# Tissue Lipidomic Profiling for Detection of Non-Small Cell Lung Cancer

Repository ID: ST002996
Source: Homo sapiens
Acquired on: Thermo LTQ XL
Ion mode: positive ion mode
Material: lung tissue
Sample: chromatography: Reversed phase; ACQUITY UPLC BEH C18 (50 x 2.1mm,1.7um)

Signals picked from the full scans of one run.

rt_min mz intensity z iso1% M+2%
10.00 866.586 1.2e6 - - -
10.00 823.603 1.2e6 - - -
10.00 228.196 1.1e6 - - -
10.00 775.569 8.5e5 - - -
10.00 406.329 8.0e5 - - -
10.00 806.603 8.0e5 - - -
10.00 653.549 7.9e5 - - -
10.00 283.283 6.2e5 - - -
10.02 636.556 8.2e6 1 42 13
10.02 102.092 4.1e6 - - -
10.02 784.620 9.6e5 - - -
10.02 337.273 8.6e5 - - -
10.02 578.522 7.8e5 - - -
10.02 798.591 6.9e5 - - -
10.02 665.584 5.8e5 - - -
10.04 596.597 3.5e6 - - -
10.04 1133.774 1.4e6 - - -
10.04 601.519 1.3e6 - - -
10.06 830.590 1.7e6 - - -
10.06 743.575 9.4e5 - - -
10.06 807.635 8.6e5 - - -
10.06 844.595 7.9e5 - - -
10.06 383.331 7.9e5 - - -
10.06 136.022 6.1e5 - - -
10.08 916.677 9.8e5 - - -
10.08 279.159 7.5e5 - - -
10.08 876.674 7.4e5 - - -
10.10 804.572 5.6e6 - - -
10.10 758.604 3.5e6 - - -
10.10 597.601 1.6e6 - - -
10.10 722.562 9.6e5 - - -
10.10 836.543 8.3e5 - - -
10.10 118.065 5.5e5 - - -
10.11 800.556 1.6e6 - - -
10.11 280.263 7.4e5 - - -
10.11 172.133 6.0e5 - - -
10.13 820.653 2.4e6 - - -
10.15 842.589 5.6e6 1 51 -
10.15 805.578 3.0e6 - - -
10.15 1132.770 1.8e6 - - -
